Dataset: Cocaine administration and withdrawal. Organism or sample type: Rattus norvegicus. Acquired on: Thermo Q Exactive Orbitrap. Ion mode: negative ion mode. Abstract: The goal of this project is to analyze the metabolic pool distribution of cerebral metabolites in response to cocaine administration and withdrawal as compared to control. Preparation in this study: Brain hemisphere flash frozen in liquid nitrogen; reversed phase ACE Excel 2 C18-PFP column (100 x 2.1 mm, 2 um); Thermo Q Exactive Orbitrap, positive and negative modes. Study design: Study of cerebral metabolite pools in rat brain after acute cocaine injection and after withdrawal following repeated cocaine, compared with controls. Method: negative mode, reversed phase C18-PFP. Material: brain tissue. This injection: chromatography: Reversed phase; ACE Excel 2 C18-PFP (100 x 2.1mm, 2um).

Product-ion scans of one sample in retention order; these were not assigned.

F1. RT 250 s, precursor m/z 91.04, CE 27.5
Dominant, over 50%: 90.96. Minor, 4 to 15%: 70.94,88.86,58.94.

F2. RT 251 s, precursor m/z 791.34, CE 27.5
Dominant, over 50%: 766.74. Major, 15 to 50%: 776.41,777.14. Minor, 4 to 15%: 770.71.

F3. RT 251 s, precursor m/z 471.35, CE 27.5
Dominant, over 50%: 396.33,427.27,409.29. Major, 15 to 50%: 352.36,453.46,356.32,397.31. Minor, 4 to 15%: 410.27,339.36,357.39,454.31,428.41,353.36,414.29,383.22. Trace, up to 4%: 321.28.

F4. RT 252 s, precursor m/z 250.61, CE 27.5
Dominant, over 50%: 206.41,96.85. Major, 15 to 50%: 235.21,207.16,178.99,233.02,137.00,193.28. Minor, 4 to 15%: 187.25,220.14,78.81,191.95,232.31,202.08,238.99,234.01,223.22,188.75,205.29,236.00. Trace, up to 4%: 147.02,124.94.

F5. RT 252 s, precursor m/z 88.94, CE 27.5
Dominant, over 50%: 88.92. Trace, up to 4%: 87.99.

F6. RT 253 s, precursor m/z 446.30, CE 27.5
Dominant, over 50%: 428.09. Major, 15 to 50%: 402.27,429.27,127.97,273.14,317.05. Minor, 4 to 15%: 403.36,146.03,384.30. Trace, up to 4%: 255.25,401.09.

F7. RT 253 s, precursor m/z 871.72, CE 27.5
Dominant, over 50%: 855.70,861.62. Major, 15 to 50%: 852.09,836.21,772.20,851.48,845.70,846.69,787.96,788.72,856.59. Minor, 4 to 15%: 854.45,859.31,798.20,807.48,828.21,862.32,849.81,811.34,827.18,847.95,817.57.

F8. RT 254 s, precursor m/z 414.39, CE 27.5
Dominant, over 50%: 396.31,339.26,352.30. Major, 15 to 50%: 370.31,397.21,353.34. Minor, 4 to 15%: 340.21,321.16,371.43,277.27,357.29,355.15,334.31,338.24. Trace, up to 4%: 378.27,322.28.

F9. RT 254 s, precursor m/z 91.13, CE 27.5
Dominant, over 50%: 90.94. Minor, 4 to 15%: 70.98,89.02,59.00.

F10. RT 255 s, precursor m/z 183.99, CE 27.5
Dominant, over 50%: 139.05. Major, 15 to 50%: 89.04,165.10. Minor, 4 to 15%: 57.07,68.92,139.96,100.86,184.14,112.87,140.95,99.07. Trace, up to 4%: 126.90.

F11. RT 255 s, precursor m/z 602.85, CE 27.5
Dominant, over 50%: 591.89.

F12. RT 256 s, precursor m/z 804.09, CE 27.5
Dominant, over 50%: 789.23,779.38,763.47,793.92,789.89,783.93,773.34. Major, 15 to 50%: 783.01,788.02,780.08,773.97,767.33,735.04. Minor, 4 to 15%: 725.55,769.54,777.49,745.06,784.83,768.21,724.72,759.89,749.68.

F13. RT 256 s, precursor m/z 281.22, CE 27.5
Dominant, over 50%: 263.07.

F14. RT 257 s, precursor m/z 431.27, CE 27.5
Dominant, over 50%: 159.97. Major, 15 to 50%: 304.12. Minor, 4 to 15%: 161.05,288.09,386.35,387.26,325.24,412.16,413.39,305.18. Trace, up to 4%: 285.11,244.07,422.75,368.27.

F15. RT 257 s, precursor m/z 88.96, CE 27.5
Dominant, over 50%: 88.93.

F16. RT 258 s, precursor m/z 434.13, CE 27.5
Dominant, over 50%: 390.23.

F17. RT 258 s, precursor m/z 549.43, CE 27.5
Dominant, over 50%: 463.38,487.33. Major, 15 to 50%: 531.32,464.46,488.37. Minor, 4 to 15%: 532.35.

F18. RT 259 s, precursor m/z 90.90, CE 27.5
Dominant, over 50%: 90.89. Minor, 4 to 15%: 70.99,58.97. Trace, up to 4%: 88.94.

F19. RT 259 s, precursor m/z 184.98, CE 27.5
Dominant, over 50%: 166.98. Major, 15 to 50%: 141.05,88.93,184.98. Minor, 4 to 15%: 114.93,139.99,97.24,155.10,168.03,156.92. Trace, up to 4%: 99.01,112.91,139.15.

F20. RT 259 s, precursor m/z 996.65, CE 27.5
Dominant, over 50%: 974.92,981.52,973.98,864.34. Major, 15 to 50%: 915.43,951.41,906.94,589.25,617.60,978.28,957.96,967.80,963.27,892.59,919.20,910.56,933.94,887.50,900.93,923.54,655.34. Minor, 4 to 15%: 934.76.

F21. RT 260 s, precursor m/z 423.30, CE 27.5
Dominant, over 50%: 405.10. Major, 15 to 50%: 154.04,334.05,406.10,404.11,378.06,407.17,391.27. Minor, 4 to 15%: 389.32,352.05,362.30,166.86,396.37,285.34,390.42,356.07,360.24,379.15,313.17,359.00,345.97,301.24.

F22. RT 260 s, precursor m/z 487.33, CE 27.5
Dominant, over 50%: 361.20,469.32. Major, 15 to 50%: 383.30,468.19,401.23,345.29. Minor, 4 to 15%: 362.44,324.22,442.92,455.80,441.89,444.08,340.49,457.64,359.27,470.05,214.34,455.09,425.39,465.13,456.72,426.68.

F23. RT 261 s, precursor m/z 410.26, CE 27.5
Dominant, over 50%: 281.29. Major, 15 to 50%: 128.01,366.14,153.97. Minor, 4 to 15%: 282.29,392.07,252.15,391.04,146.03,367.29,365.08,393.29. Trace, up to 4%: 280.27,377.21.

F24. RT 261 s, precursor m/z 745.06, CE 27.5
Dominant, over 50%: 734.98. Major, 15 to 50%: 735.72. Minor, 4 to 15%: 703.51,699.65,733.10. Trace, up to 4%: 709.52,729.18.

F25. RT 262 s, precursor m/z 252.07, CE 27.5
Dominant, over 50%: 125.88. Minor, 4 to 15%: 233.05,127.00,234.01,98.01. Trace, up to 4%: 206.34.

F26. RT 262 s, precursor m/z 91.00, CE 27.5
Dominant, over 50%: 90.87. Minor, 4 to 15%: 71.00,58.90,89.05.

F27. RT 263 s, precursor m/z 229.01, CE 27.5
Dominant, over 50%: 110.96. Major, 15 to 50%: 188.90. Minor, 4 to 15%: 184.94,155.04,167.07. Trace, up to 4%: 210.08,184.02,211.11.

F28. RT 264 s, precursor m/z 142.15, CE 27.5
Dominant, over 50%: 142.19. Trace, up to 4%: 127.04,133.13,99.06,70.99,113.09,96.79,101.02,123.08,58.02,97.89,114.02,124.13,125.88,102.94.

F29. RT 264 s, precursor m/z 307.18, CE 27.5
Dominant, over 50%: 259.12,261.22. Major, 15 to 50%: 262.22,260.17. Minor, 4 to 15%: 289.21,279.09,233.15. Trace, up to 4%: 263.04,245.17,257.25.

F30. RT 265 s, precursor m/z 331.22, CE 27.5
Dominant, over 50%: 287.12,269.16. Major, 15 to 50%: 161.96,313.16,243.17. Minor, 4 to 15%: 288.16,270.27,253.00,189.17,314.33,244.33,163.12. Trace, up to 4%: 295.21.

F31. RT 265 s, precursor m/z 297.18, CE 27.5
Dominant, over 50%: 235.14,279.18. Major, 15 to 50%: 236.22. Minor, 4 to 15%: 280.22,278.17.

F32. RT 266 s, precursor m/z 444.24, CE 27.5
Dominant, over 50%: 426.10,145.92,315.21. Major, 15 to 50%: 400.26,427.15,128.00. Minor, 4 to 15%: 271.21,314.24,401.31,348.83,399.34,316.29,385.09,338.22,194.21,253.10,277.92. Trace, up to 4%: 272.31,382.34,181.02,147.08.

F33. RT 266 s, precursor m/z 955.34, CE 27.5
Dominant, over 50%: 937.64. Major, 15 to 50%: 934.00. Minor, 4 to 15%: 931.62,928.60,929.40,940.45. Trace, up to 4%: 923.13.

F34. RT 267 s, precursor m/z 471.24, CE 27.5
Dominant, over 50%: 453.25,426.13. Major, 15 to 50%: 153.89,452.38,428.32,451.77,454.31,442.71,427.36,333.28,440.29,439.29,353.18,385.42,396.31,342.23,339.32,429.34,397.12,346.69,408.53,399.09.

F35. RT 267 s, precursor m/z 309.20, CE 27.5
Dominant, over 50%: 247.16,291.24. Minor, 4 to 15%: 248.21,292.30. Trace, up to 4%: 265.28.

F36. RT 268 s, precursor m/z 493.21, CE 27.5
Dominant, over 50%: 475.26. Major, 15 to 50%: 476.22,373.33. Minor, 4 to 15%: 374.31,471.67. Trace, up to 4%: 448.45.

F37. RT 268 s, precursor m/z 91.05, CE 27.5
Dominant, over 50%: 90.90. Minor, 4 to 15%: 70.98,59.01. Trace, up to 4%: 88.99.

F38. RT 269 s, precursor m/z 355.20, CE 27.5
Dominant, over 50%: 311.17. Major, 15 to 50%: 161.93. Minor, 4 to 15%: 193.10. Trace, up to 4%: 312.12.

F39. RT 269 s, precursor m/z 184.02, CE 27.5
Dominant, over 50%: 138.99,88.98. Major, 15 to 50%: 165.10,165.99,167.01,140.11. Minor, 4 to 15%: 164.40,69.02,167.89,150.94,155.04,101.04,152.01,119.16,102.86,120.90,143.02,92.99. Trace, up to 4%: 141.98,101.86,56.60.

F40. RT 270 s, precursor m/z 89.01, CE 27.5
Dominant, over 50%: 88.90.

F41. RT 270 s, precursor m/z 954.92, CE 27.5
Dominant, over 50%: 937.46. Major, 15 to 50%: 933.91,938.24,931.29,928.72. Minor, 4 to 15%: 940.16,922.83. Trace, up to 4%: 935.08.

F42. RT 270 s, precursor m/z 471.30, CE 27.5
Dominant, over 50%: 453.27. Major, 15 to 50%: 454.32,425.99,426.89. Minor, 4 to 15%: 452.18,397.26,449.05,396.34,195.04. Trace, up to 4%: 414.30,390.54,308.27,428.17,413.33,444.21,409.20.

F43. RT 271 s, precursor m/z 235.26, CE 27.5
Dominant, over 50%: 78.95. Major, 15 to 50%: 220.12,191.09. Minor, 4 to 15%: 217.04,195.04,190.20,192.10,215.78,158.09. Trace, up to 4%: 179.90,219.04.

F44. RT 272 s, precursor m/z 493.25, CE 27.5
Dominant, over 50%: 475.13. Major, 15 to 50%: 373.39,476.19,374.37. Minor, 4 to 15%: 449.56,448.54,457.27,461.18,493.47.

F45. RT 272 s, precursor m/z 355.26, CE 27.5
Dominant, over 50%: 311.16,337.18,309.19,307.21. Major, 15 to 50%: 310.45,312.25,281.12,283.07,305.19,308.19,202.95. Minor, 4 to 15%: 189.06,191.12,338.19,176.97,227.02,269.13,277.19,215.21,213.03,353.20,241.18.

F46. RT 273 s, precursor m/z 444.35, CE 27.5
Dominant, over 50%: 426.12,400.23. Major, 15 to 50%: 145.94,314.18,401.30,427.25,127.90,271.36,315.13. Minor, 4 to 15%: 399.10,225.07,382.27,272.31,316.18. Trace, up to 4%: 181.02,296.17,412.18,338.72,383.28.

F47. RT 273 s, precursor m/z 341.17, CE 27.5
Dominant, over 50%: 223.12. Major, 15 to 50%: 297.15. Minor, 4 to 15%: 298.22,323.17. Trace, up to 4%: 241.16.

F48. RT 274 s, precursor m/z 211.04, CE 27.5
Dominant, over 50%: 154.12. Major, 15 to 50%: 167.10.

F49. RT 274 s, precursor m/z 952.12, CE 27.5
Dominant, over 50%: 930.31,929.71. Minor, 4 to 15%: 936.44. Trace, up to 4%: 920.30.

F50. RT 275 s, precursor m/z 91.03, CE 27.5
Dominant, over 50%: 90.88. Minor, 4 to 15%: 71.00,58.98,89.06.

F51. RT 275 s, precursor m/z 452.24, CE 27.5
Dominant, over 50%: 153.95. Major, 15 to 50%: 297.17. Trace, up to 4%: 433.24,407.07,225.13.

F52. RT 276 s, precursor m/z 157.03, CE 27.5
Dominant, over 50%: 157.08. Trace, up to 4%: 113.01.

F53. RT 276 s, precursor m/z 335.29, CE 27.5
Dominant, over 50%: 295.01. Minor, 4 to 15%: 317.23,275.07,290.10,187.04,316.22,273.22,292.26. Trace, up to 4%: 257.10,272.16,295.90,274.21.

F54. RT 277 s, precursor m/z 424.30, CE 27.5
Dominant, over 50%: 153.98. Minor, 4 to 15%: 381.38,380.22. Trace, up to 4%: 155.06,306.30,350.30,379.19,407.18.

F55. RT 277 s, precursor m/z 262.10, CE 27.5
Dominant, over 50%: 181.04. Major, 15 to 50%: 79.99. Minor, 4 to 15%: 205.05,181.96. Trace, up to 4%: 137.10.

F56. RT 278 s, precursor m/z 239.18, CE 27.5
Dominant, over 50%: 221.11,129.00. Minor, 4 to 15%: 195.02,221.99. Trace, up to 4%: 83.03,222.94,155.07.

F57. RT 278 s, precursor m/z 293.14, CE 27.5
Dominant, over 50%: 236.04. Major, 15 to 50%: 221.04.

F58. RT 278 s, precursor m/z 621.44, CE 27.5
Dominant, over 50%: 535.42,559.48,603.39. Major, 15 to 50%: 536.48,560.46,604.51.

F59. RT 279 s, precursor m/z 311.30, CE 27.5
Dominant, over 50%: 249.19. Major, 15 to 50%: 293.21,250.26. Minor, 4 to 15%: 294.32.

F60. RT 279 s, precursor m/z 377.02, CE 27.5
Dominant, over 50%: 314.94. Minor, 4 to 15%: 358.94. Trace, up to 4%: 293.10,358.33.
